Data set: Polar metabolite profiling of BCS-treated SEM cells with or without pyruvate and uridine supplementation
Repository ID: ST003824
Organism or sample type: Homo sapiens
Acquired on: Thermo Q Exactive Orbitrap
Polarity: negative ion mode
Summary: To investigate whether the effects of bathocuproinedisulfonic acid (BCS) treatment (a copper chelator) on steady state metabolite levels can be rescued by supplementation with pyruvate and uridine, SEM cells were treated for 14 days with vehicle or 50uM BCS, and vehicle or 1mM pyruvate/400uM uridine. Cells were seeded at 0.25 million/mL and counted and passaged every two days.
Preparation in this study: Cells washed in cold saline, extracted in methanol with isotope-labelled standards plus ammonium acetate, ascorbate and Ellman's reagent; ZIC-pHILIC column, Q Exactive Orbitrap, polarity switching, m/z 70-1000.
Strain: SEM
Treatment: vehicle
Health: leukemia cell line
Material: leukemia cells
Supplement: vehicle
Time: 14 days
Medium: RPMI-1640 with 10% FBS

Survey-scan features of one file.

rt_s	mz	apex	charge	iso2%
177	213.150	5.7e4	-	-
177	228.205	5.4e4	-	-
178	179.989	3.7e5	-	-
178	449.970	2.6e5	-	-
178	224.986	1.8e5	-	-
178	87.009	1.6e5	-	-
178	133.087	1.2e5	-	-
178	122.991	1.2e5	-	-
178	141.092	1.0e5	-	-
178	96.977	9.3e4	-	-
178	100.040	8.9e4	-	-
178	100.985	7.9e4	-	-
178	112.988	6.6e4	-	-
178	127.004	5.7e4	-	-
179	446.907	6.3e4	-	-
180	180.996	3.0e5	-	-
180	123.008	1.5e5	-	-
180	207.995	1.5e5	-	-
181	353.049	9.9e5	1	5
181	447.036	7.0e4	-	-
181	166.054	5.5e5	-	-
181	179.992	4.2e5	-	-
181	165.997	1.8e5	-	-
181	415.007	1.8e5	-	-
181	123.902	1.1e5	-	-
181	139.994	6.8e4	-	-
181	132.987	6.3e4	-	-
181	239.129	6.2e4	-	-
181	307.155	5.8e4	-	-
181	222.895	5.7e4	-	-
183	178.984	5.7e5	-	-
183	407.002	3.3e5	-	-
183	133.994	2.9e5	-	-
183	178.930	2.4e5	-	-
183	533.992	2.1e5	-	-
183	148.946	1.4e5	-	-
183	138.990	8.4e4	-	-
183	371.017	7.9e4	-	-
183	169.123	6.9e4	-	-
183	147.023	6.6e4	-	-
183	254.067	5.8e4	-	-
183	113.061	5.3e4	-	-
184	490.881	8.1e5	-	-
184	124.994	3.6e5	-	-
184	521.991	2.1e5	-	-
184	199.982	1.5e5	-	-
184	159.066	1.0e5	-	-
184	212.002	1.0e5	-	-
184	742.955	9.8e4	-	-
184	311.914	6.3e4	-	-
184	452.968	5.9e4	-	-
184	229.144	5.8e4	-	-
184	230.986	5.8e4	-	-
184	241.181	5.5e4	-	-
185	298.003	7.6e4	-	-
186	165.019	3.5e5	-	-
186	368.966	1.7e5	-	-
186	192.012	1.0e5	-	-
186	408.005	1.0e5	-	-
186	171.999	8.9e4	-	-
186	117.056	8.1e4	-	-
186	399.943	7.4e4	-	-
186	223.134	6.8e4	-	-
187	397.947	5.7e5	-	-
187	153.992	1.2e5	-	-
187	173.082	1.1e5	-	-
187	348.978	8.0e4	-	-
187	114.020	7.7e4	-	-
187	422.943	6.2e4	-	-
187	96.999	5.5e4	-	-
189	422.996	1.4e5	-	-
189	163.062	8.9e4	-	-
189	129.030	8.0e4	-	-
189	103.040	6.9e4	-	-
189	99.045	6.2e4	-	-
189	149.009	5.5e4	-	-
190	480.891	1.7e5	1	-
190	491.883	1.7e5	-	-
190	143.035	8.8e4	-	-
190	201.113	8.7e4	-	-
190	346.981	8.2e4	-	-
190	183.102	7.9e4	-	-
190	271.228	6.7e4	-	-
192	177.092	1.0e5	-	-
192	155.108	9.0e4	-	-
192	200.174	8.0e4	-	-
192	228.205	7.6e4	-	-
192	464.991	7.2e4	-	-
192	259.046	5.9e4	-	-
193	186.114	3.1e5	-	-
193	492.876	2.1e5	-	-
193	179.057	1.9e5	-	-
193	89.027	9.1e4	-	-
193	262.974	7.8e4	-	-
193	163.077	6.5e4	-	-
193	482.886	6.3e4	-	-
193	194.007	5.9e4	-	-
195	380.984	5.8e4	-	-
195	93.034	1.8e5	-	-
195	148.946	1.4e5	-	-
195	694.894	1.3e5	-	-
195	194.987	9.7e4	-	-
195	398.996	9.1e4	-	-
195	137.940	6.8e4	-	-
195	86.025	5.9e4	-	-
195	227.129	5.8e4	-	-
195	280.983	5.8e4	-	-
196	178.999	4.2e5	-	-
196	149.000	3.0e5	-	-
196	204.981	2.9e5	-	-
196	287.997	2.4e5	-	-
196	145.051	2.0e5	-	-
196	908.839	1.9e5	-	-
196	83.014	1.6e5	-	-
196	135.971	1.5e5	-	-
196	238.072	1.2e5	-	-
196	106.995	1.1e5	-	-
196	150.998	1.0e5	-	-
196	257.030	9.1e4	-	-
196	130.017	8.7e4	-	-
196	371.065	8.6e4	-	-
196	257.239	7.4e4	-	-
198	75.009	1.0e6	-	-
198	167.994	9.3e5	-	-
198	321.965	4.0e5	-	-
198	170.001	2.0e5	-	-
198	169.098	1.5e5	-	-
198	159.066	1.4e5	-	-
198	88.004	1.3e5	-	-
198	170.991	1.2e5	-	-
198	522.854	1.1e5	-	-
198	244.945	8.5e4	-	-
198	337.980	6.8e4	-	-
199	290.979	6.7e5	1	-
199	461.907	5.5e5	-	-
199	122.002	4.4e5	-	-
199	99.009	3.3e5	-	-
199	413.959	2.9e5	-	-
199	149.002	2.6e5	-	-
199	71.014	1.7e5	-	-
199	153.988	1.5e5	-	-
199	131.035	1.4e5	-	-
199	212.973	1.4e5	-	-
199	109.987	9.7e4	-	-
199	183.983	7.7e4	-	-
199	288.015	6.8e4	-	-
199	277.975	5.7e4	-	-
199	574.920	5.4e4	-	-
200	448.920	3.2e5	-	-
200	458.842	9.6e4	-	-
201	320.973	6.9e5	1	-
201	135.030	5.3e5	-	-
201	322.980	3.6e5	-	-
201	672.910	1.4e5	-	-
201	207.995	1.4e5	-	-
201	113.061	8.6e4	-	-
201	553.940	6.5e4	-	-
202	426.859	2.4e5	-	-
202	458.857	8.5e4	-	-
202	178.984	5.3e5	-	-
202	368.974	1.9e5	-	-
202	186.004	1.7e5	-	-
202	404.930	1.6e5	-	-
202	137.036	1.6e5	-	-
202	184.894	1.2e5	-	-
202	171.013	9.4e4	-	-
202	274.971	6.2e4	-	-
204	366.978	1.1e6	-	-
204	248.973	7.3e5	-	-
204	426.961	6.0e5	-	-
204	552.934	4.1e5	-	-
204	161.009	3.0e5	-	-
204	76.970	2.9e5	-	-
204	94.996	2.8e5	-	-
204	148.988	2.7e5	-	-
204	426.711	1.8e5	-	-
204	137.997	1.2e5	-	-
204	584.909	1.1e5	-	-
204	200.966	1.1e5	-	-
204	185.082	8.0e4	-	-
204	414.960	6.3e4	-	-
205	427.162	1.5e5	-	-
205	152.971	1.2e6	-	-
205	427.171	3.2e5	-	-
205	886.858	2.8e5	-	-
205	179.055	2.3e5	-	-
205	137.978	1.2e5	-	-
205	185.118	1.1e5	-	-
205	81.046	1.0e5	-	-
205	248.080	9.1e4	-	-
205	554.934	7.9e4	-	-
206	379.007	2.3e5	-	-
206	426.696	2.0e5	-	-
207	151.963	9.8e5	-	-
207	367.971	6.8e5	-	-
207	190.970	2.1e5	-	-
207	149.991	2.1e5	-	-
207	276.981	1.8e5	-	-
207	179.003	1.8e5	-	-
207	125.997	1.7e5	-	-
207	277.181	8.8e4	-	-
207	298.047	6.3e4	-	-
207	323.983	6.2e4	-	-
207	244.026	6.0e4	-	-
208	876.869	5.1e5	1	41
208	153.988	2.9e5	-	-
208	105.019	2.3e5	-	-
208	106.995	2.0e5	-	-
208	371.066	1.0e5	-	-
208	504.915	9.6e4	-	-
209	241.217	1.1e5	-	-
210	122.007	5.0e5	-	-
210	179.001	4.0e5	-	-
210	113.960	3.0e5	-	-
210	307.962	9.2e4	-	-
211	184.969	3.9e5	-	-
211	520.963	3.7e5	-	-
211	392.986	2.6e5	-	-
211	149.000	2.6e5	-	-
211	154.993	2.3e5	-	-
211	308.959	2.0e5	-	-
211	83.991	1.5e5	-	-
211	263.954	1.3e5	-	-
211	400.949	1.2e5	-	-
211	301.995	8.2e4	-	-
212	335.946	2.0e5	-	-
213	854.888	1.2e6	-	-
213	856.886	4.3e5	1	-
213	178.929	2.2e5	-	-
213	152.938	1.7e5	-	-
213	262.962	8.2e4	-	-
214	294.960	1.1e6	-	-
214	426.891	5.9e5	-	-
214	235.170	1.5e5	-	-
214	120.009	4.9e5	-	-
214	168.966	4.9e5	-	-
214	216.933	4.7e5	-	-
214	229.954	4.6e5	-	-
214	155.962	4.1e5	-	-
214	94.996	3.8e5	-	-
214	209.003	3.5e5	-	-
214	108.975	3.0e5	-	-
214	168.012	2.7e5	-	-
214	184.895	1.9e5	-	-
214	230.962	1.8e5	-	-
214	402.968	1.3e5	-	-
216	127.971	5.9e5	-	-
216	855.891	4.9e5	-	-
216	398.953	4.2e5	-	-
216	92.014	3.2e5	-	-
216	144.959	3.0e5	-	-
216	126.986	2.7e5	-	-
216	187.948	2.1e5	-	-
216	239.060	1.6e5	-	-
217	426.691	2.4e5	-	-
217	153.007	9.1e5	-	-
217	844.898	5.5e5	-	-
217	260.923	5.3e5	-	-
217	106.996	4.7e5	-	-
217	184.952	4.6e5	-	-
217	220.018	4.5e5	-	-
217	73.029	3.7e5	-	-
217	191.020	3.7e5	-	-
217	106.736	3.6e5	-	-
217	158.127	2.4e5	-	-
217	168.066	2.0e5	-	-
218	426.998	8.1e5	-	-
218	431.934	2.4e5	-	-
218	426.967	1.1e6	-	-
218	200.956	8.6e5	-	-
218	130.023	4.5e5	-	-
218	212.965	4.5e5	-	-
218	384.943	3.8e5	-	-
218	293.952	3.2e5	-	-
218	278.983	2.2e5	-	-
220	101.024	1.0e6	-	-
220	150.986	7.3e5	-	-
220	167.988	6.8e5	-	-
220	268.046	6.5e5	-	-
220	430.940	4.9e5	-	-
220	115.040	4.3e5	-	-
220	426.708	3.9e5	-	-
220	199.948	3.2e5	-	-
220	190.970	3.1e5	-	-
220	127.967	2.2e5	-	-
221	230.946	1.1e6	-	-
221	136.004	8.8e5	-	-
221	340.953	7.4e5	-	-
221	426.961	7.1e5	-	-
221	139.963	4.6e5	-	-
223	114.968	1.1e6	-	-
223	430.930	1.0e6	-	-
223	394.762	8.1e5	-	-
223	229.954	7.5e5	-	-
223	87.996	3.8e5	-	-
223	105.019	2.8e5	-	-
224	394.745	7.6e5	-	-
224	155.988	4.4e5	-	-
226	152.982	7.3e5	-	-
226	92.014	3.8e5	-	-
226	290.957	3.4e5	-	-
227	302.966	5.1e5	-	-
229	185.960	1.2e6	-	-
229	395.941	6.7e5	-	-
229	212.984	5.9e5	-	-
229	155.989	4.3e5	-	-
229	243.989	3.0e5	-	-
230	156.966	6.8e5	-	-
230	258.025	6.4e5	-	-
230	278.982	4.1e5	-	-
232	201.021	1.0e6	-	-
232	87.996	9.0e5	-	-
232	139.023	8.1e5	-	-
232	594.978	4.9e5	-	-
233	394.741	6.1e5	-	-
233	257.865	8.5e5	-	-
233	353.974	6.9e5	-	-
233	229.998	6.5e5	-	-
233	205.974	6.2e5	-	-
233	229.954	4.9e5	-	-
234	395.914	9.4e5	-	-
235	164.017	1.1e6	-	-
235	261.958	8.7e5	-	-
235	168.045	6.8e5	-	-
235	399.961	5.2e5	-	-
236	108.003	7.7e5	-	-
236	352.981	7.1e5	-	-
236	82.996	6.8e5	-	-
239	257.937	8.8e5	-	-
239	154.994	1.1e6	-	-
239	207.982	1.1e6	-	-
239	184.023	8.8e5	-	-
240	114.968	9.4e5	-	-
240	167.988	8.3e5	-	-
243	258.098	1.3e6	-	-
243	241.974	8.6e5	-	-
245	260.013	5.6e5	-	-
245	176.984	1.2e6	-	-
245	257.864	1.1e6	-	-
245	229.016	9.8e5	-	-
245	139.029	9.4e5	-	-
245	594.978	7.6e5	-	-
245	263.972	6.2e5	-	-
246	278.983	7.4e5	-	-
246	185.961	1.0e6	-	-
246	88.106	8.4e5	-	-
246	618.958	7.3e5	-	-
247	243.988	6.3e5	-	-
249	246.985	8.3e5	-	-
250	257.937	1.2e6	-	-
251	229.998	8.1e5	-	-
255	307.015	9.2e5	-	-
255	303.957	6.1e5	-	-
255	140.990	1.1e6	-	-
257	197.481	1.2e6	-	-
257	294.961	6.7e5	-	-
258	88.106	1.1e6	-	-
259	350.953	4.9e5	-	-
260	795.939	9.9e5	-	-
260	202.013	8.9e5	-	-
260	257.864	8.5e5	-	-
260	394.742	8.2e5	-	-
261	228.008	1.1e6	-	-
262	305.978	1.2e6	-	-
264	307.015	1.1e6	-	-
265	138.943	1.2e6	-	-
265	246.985	1.2e6	-	-
265	164.018	1.1e6	-	-
267	205.982	1.1e6	-	-
267	241.974	9.6e5	-	-
267	396.174	8.2e5	-	-
268	167.988	1.2e6	-	-
268	247.977	9.8e5	-	-
270	198.014	8.0e5	-	-
271	164.017	1.2e6	-	-
274	260.013	7.6e5	-	-
274	82.996	7.3e5	-	-
277	259.949	5.3e5	-	-
277	307.128	9.6e5	-	-
281	255.233	1.1e6	-	-
283	241.974	1.1e6	-	-
283	258.874	8.6e5	-	-
284	351.009	5.9e5	-	-
286	303.957	7.1e5	-	-
289	310.977	9.2e5	-	-
290	228.008	1.1e6	-	-
291	263.973	7.1e5	-	-
292	275.012	8.9e5	-	-
292	395.759	6.8e5	-	-
293	139.029	1.1e6	-	-
296	200.983	1.1e6	-	-
298	306.842	1.1e6	-	-
298	307.127	1.0e6	-	-
300	76.748	7.6e5	-	-
306	243.988	1.1e6	-	-
306	258.874	1.1e6	-	-
306	306.843	1.0e6	-	-
309	167.988	1.1e6	-	-
312	306.843	1.0e6	-	-
317	275.013	1.0e6	-	-
